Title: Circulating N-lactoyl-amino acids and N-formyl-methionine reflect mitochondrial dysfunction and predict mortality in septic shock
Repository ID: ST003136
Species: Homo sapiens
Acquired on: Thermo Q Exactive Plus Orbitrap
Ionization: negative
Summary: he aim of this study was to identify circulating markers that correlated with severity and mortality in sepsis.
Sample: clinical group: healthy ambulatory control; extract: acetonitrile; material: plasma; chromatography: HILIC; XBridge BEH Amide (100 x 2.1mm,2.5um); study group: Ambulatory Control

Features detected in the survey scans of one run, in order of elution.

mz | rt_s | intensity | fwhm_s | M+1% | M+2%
186.114 | 225 | 2.2e5 | 4 | - | -
245.139 | 225 | 2.2e5 | 5 | - | -
143.035 | 225 | 2.1e5 | 6 | - | -
249.061 | 225 | 2.1e5 | 6 | - | -
228.043 | 225 | 1.9e5 | 4 | - | -
164.836 | 225 | 1.8e5 | 8 | - | -
139.017 | 225 | 1.7e5 | 4 | - | -
327.072 | 225 | 1.7e5 | 5 | - | -
112.040 | 225 | 1.5e5 | 13 | - | -
250.024 | 225 | 1.3e5 | 6 | - | -
481.244 | 225 | 1.3e5 | 8 | - | -
99.045 | 225 | 1.3e5 | 6 | - | -
275.095 | 225 | 1.3e5 | 7 | - | -
167.108 | 225 | 1.2e5 | 5 | - | -
303.233 | 225 | 1.2e5 | 16 | - | -
252.080 | 225 | 1.2e5 | 5 | - | -
253.083 | 225 | 1.1e5 | 5 | - | -
152.002 | 225 | 1.1e5 | 4 | - | -
145.014 | 225 | 1.0e5 | 22 | - | -
110.025 | 225 | 9.7e4 | 21 | - | -
121.044 | 225 | 9.5e4 | 8 | - | -
172.061 | 225 | 9.3e4 | 6 | - | -
156.067 | 225 | 9.2e4 | 17 | - | -
114.056 | 225 | 9.0e4 | 13 | - | -
157.050 | 225 | 9.0e4 | 13 | - | -
171.066 | 225 | 8.8e4 | 16 | - | -
187.061 | 225 | 8.2e4 | 16 | - | -
156.030 | 225 | 8.1e4 | 12 | - | -
170.046 | 225 | 6.7e4 | 11 | - | -
141.031 | 225 | 6.4e4 | 24 | - | -
185.082 | 225 | 6.0e4 | 18 | - | -
138.031 | 225 | 5.3e4 | 11 | - | -
297.243 | 225 | 4.9e4 | 20 | - | -
140.035 | 225 | 4.7e4 | 8 | - | -
295.228 | 225 | 4.1e4 | 8 | - | -
269.249 | 225 | 3.6e4 | 17 | - | -
90.019 | 226 | 8.3e5 | 16 | - | -
115.040 | 226 | 5.5e5 | 13 | - | -
74.025 | 226 | 4.1e5 | 17 | - | -
207.014 | 226 | 3.4e5 | 11 | - | -
629.118 | 226 | 3.1e5 | 6 | 39 | -
195.033 | 226 | 3.1e5 | 6 | - | -
180.034 | 226 | 2.2e5 | 5 | - | -
144.030 | 226 | 2.1e5 | 6 | - | -
158.046 | 226 | 1.7e5 | 5 | - | -
128.047 | 226 | 1.6e5 | 7 | - | -
190.018 | 226 | 1.5e5 | 6 | - | -
159.030 | 226 | 1.5e5 | 7 | - | -
328.998 | 226 | 1.4e5 | 10 | - | -
132.868 | 226 | 1.4e5 | 42 | - | -
305.055 | 226 | 1.3e5 | 8 | - | -
91.051 | 226 | 9.9e4 | 21 | - | -
284.991 | 226 | 9.6e4 | 6 | - | -
332.017 | 226 | 8.8e4 | 6 | - | -
303.012 | 226 | 8.7e4 | 16 | - | -
269.212 | 226 | 8.5e4 | 20 | - | -
288.010 | 226 | 8.1e4 | 6 | - | -
227.202 | 226 | 6.8e4 | 38 | - | -
123.020 | 226 | 5.8e4 | 18 | - | -
111.009 | 226 | 5.6e4 | 16 | - | -
158.847 | 226 | 5.2e4 | 8 | - | -
136.863 | 226 | 4.6e4 | 11 | - | -
122.976 | 226 | 4.0e4 | 19 | - | -
241.217 | 226 | 3.8e4 | 30 | - | -
127.076 | 226 | 3.1e4 | 23 | - | -
100.004 | 228 | 4.8e5 | 6 | - | -
464.302 | 228 | 3.0e5 | 9 | - | -
113.024 | 228 | 2.7e5 | 12 | - | -
230.997 | 228 | 2.6e5 | 5 | - | -
230.023 | 228 | 2.3e5 | 6 | - | -
274.003 | 228 | 2.1e5 | 5 | - | -
322.093 | 228 | 1.6e5 | 6 | - | -
150.056 | 228 | 1.4e5 | 5 | - | -
325.165 | 228 | 1.4e5 | 6 | - | -
479.229 | 228 | 1.2e5 | 7 | - | -
278.938 | 228 | 1.2e5 | 9 | - | -
157.087 | 228 | 1.1e5 | 37 | - | -
243.160 | 228 | 1.1e5 | 7 | - | -
143.131 | 228 | 9.8e4 | 6 | - | -
289.189 | 228 | 9.6e4 | 5 | - | -
328.002 | 228 | 8.6e4 | 9 | - | -
171.103 | 228 | 7.8e4 | 41 | - | -
232.020 | 228 | 6.9e4 | 6 | - | -
356.916 | 228 | 6.1e4 | 39 | - | -
337.058 | 228 | 5.7e4 | 5 | - | -
277.941 | 228 | 5.2e4 | 27 | - | -
220.887 | 228 | 5.0e4 | 22 | - | -
124.040 | 228 | 4.1e4 | 25 | - | -
84.029 | 228 | 3.5e4 | 16 | - | -
137.024 | 229 | 4.0e5 | 9 | - | -
233.084 | 229 | 3.4e5 | 7 | - | -
93.035 | 229 | 2.7e5 | 7 | - | -
253.145 | 229 | 2.3e5 | 11 | - | -
236.103 | 229 | 2.1e5 | 7 | - | -
312.909 | 229 | 1.9e5 | 9 | - | -
327.162 | 229 | 9.3e4 | 5 | - | -
134.865 | 229 | 7.7e4 | 44 | - | -
248.064 | 229 | 7.2e4 | 20 | - | -
137.987 | 229 | 5.2e4 | 9 | - | -
295.808 | 229 | 4.4e4 | 42 | - | -
280.936 | 229 | 4.4e4 | 30 | - | -
197.808 | 230 | 6.5e5 | 16 | - | -
195.811 | 230 | 5.3e5 | 16 | - | -
224.028 | 230 | 5.0e5 | 9 | - | -
199.805 | 230 | 2.9e5 | 16 | - | -
163.007 | 230 | 1.2e5 | 10 | - | -
303.002 | 230 | 1.1e5 | 10 | - | -
312.073 | 230 | 9.5e4 | 5 | - | -
130.087 | 230 | 9.1e4 | 9 | - | -
242.044 | 230 | 8.9e4 | 11 | - | -
226.023 | 230 | 8.5e4 | 7 | - | -
201.802 | 230 | 8.0e4 | 15 | - | -
273.146 | 230 | 7.9e4 | 6 | - | -
96.960 | 230 | 7.4e4 | 7 | - | -
206.017 | 230 | 6.9e4 | 10 | - | -
259.013 | 230 | 5.3e4 | 5 | - | -
163.840 | 230 | 3.7e4 | 15 | - | -
208.935 | 231 | 5.3e5 | 9 | - | -
100.023 | 231 | 4.3e5 | 5 | - | -
227.104 | 231 | 3.4e5 | 6 | - | -
539.250 | 231 | 3.1e5 | 5 | - | -
181.072 | 231 | 2.5e5 | 9 | - | -
319.140 | 231 | 2.4e5 | 5 | - | -
144.012 | 231 | 2.3e5 | 6 | - | -
210.932 | 231 | 2.1e5 | 10 | - | -
262.039 | 231 | 1.5e5 | 5 | - | -
121.051 | 231 | 1.3e5 | 9 | - | -
329.088 | 231 | 1.1e5 | 5 | - | -
543.208 | 231 | 8.8e4 | 9 | - | -
348.032 | 231 | 7.7e4 | 5 | - | -
132.946 | 231 | 6.9e4 | 6 | - | -
197.046 | 231 | 5.8e4 | 13 | - | -
144.103 | 231 | 5.7e4 | 9 | - | -
112.896 | 231 | 5.6e4 | 14 | - | -
259.113 | 231 | 4.9e4 | 8 | - | -
229.119 | 231 | 4.5e4 | 6 | - | -
164.840 | 233 | 8.2e5 | 10 | - | -
193.035 | 233 | 7.4e5 | 5 | - | -
160.936 | 233 | 6.8e5 | 5 | - | -
315.042 | 233 | 5.9e5 | 9 | 12 | -
220.971 | 233 | 3.3e5 | 12 | - | -
238.913 | 233 | 2.7e5 | 4 | - | -
343.995 | 233 | 2.6e5 | 8 | - | -
372.049 | 233 | 2.0e5 | 5 | - | -
575.134 | 233 | 2.0e5 | 6 | - | -
159.939 | 233 | 1.8e5 | 5 | - | -
267.074 | 233 | 1.8e5 | 6 | - | -
251.945 | 233 | 1.7e5 | 42 | - | -
175.025 | 233 | 1.3e5 | 6 | - | -
222.968 | 233 | 1.2e5 | 12 | - | -
303.050 | 233 | 1.1e5 | 5 | - | -
117.929 | 233 | 9.9e4 | 13 | - | -
535.139 | 233 | 9.8e4 | 5 | - | -
161.842 | 233 | 9.4e4 | 15 | - | -
239.129 | 233 | 8.1e4 | 8 | - | -
87.020 | 233 | 5.8e4 | 23 | - | -
132.020 | 233 | 4.5e4 | 17 | - | -
221.971 | 233 | 3.7e4 | 6 | - | -
146.051 | 233 | 3.6e4 | 6 | - | -
94.005 | 233 | 3.3e4 | 14 | - | -
84.951 | 234 | 7.6e5 | 10 | - | -
135.895 | 234 | 7.2e5 | 8 | 7 | 30
276.978 | 234 | 4.7e5 | 9 | - | -
201.027 | 234 | 4.4e5 | 11 | - | -
219.037 | 234 | 4.3e5 | 8 | - | -
213.017 | 234 | 4.1e5 | 8 | - | -
174.964 | 234 | 4.0e5 | 12 | 13 | 33
298.043 | 234 | 3.9e5 | 5 | - | -
166.835 | 234 | 3.4e5 | 9 | - | -
308.078 | 234 | 3.2e5 | 5 | - | -
132.900 | 234 | 2.9e5 | 8 | - | -
154.881 | 234 | 2.8e5 | 11 | - | -
158.021 | 234 | 2.8e5 | 11 | - | -
115.015 | 234 | 2.6e5 | 14 | - | -
140.913 | 234 | 2.6e5 | 11 | - | -
269.067 | 234 | 2.6e5 | 5 | - | -
157.027 | 234 | 2.0e5 | 10 | - | -
195.906 | 234 | 2.0e5 | 9 | - | -
278.975 | 234 | 1.9e5 | 9 | - | -
225.113 | 234 | 1.8e5 | 4 | - | -
168.832 | 234 | 1.8e5 | 8 | - | -
177.023 | 234 | 1.7e5 | 6 | - | -
147.047 | 234 | 1.7e5 | 9 | - | -
142.910 | 234 | 1.7e5 | 11 | - | -
371.105 | 234 | 1.5e5 | 10 | - | -
275.982 | 234 | 1.5e5 | 6 | - | -
235.068 | 234 | 1.4e5 | 9 | - | -
215.015 | 234 | 1.4e5 | 9 | - | -
589.150 | 234 | 1.4e5 | 5 | - | -
191.093 | 234 | 1.3e5 | 8 | - | -
221.034 | 234 | 1.3e5 | 9 | - | -
200.986 | 234 | 1.2e5 | 11 | - | -
153.869 | 234 | 1.2e5 | 8 | - | -
162.023 | 234 | 1.2e5 | 5 | - | -
159.845 | 234 | 1.1e5 | 10 | - | -
128.999 | 234 | 1.0e5 | 6 | - | -
173.968 | 234 | 9.7e4 | 11 | - | -
166.861 | 234 | 9.5e4 | 10 | - | -
159.024 | 234 | 9.1e4 | 10 | - | -
294.993 | 234 | 9.0e4 | 5 | - | -
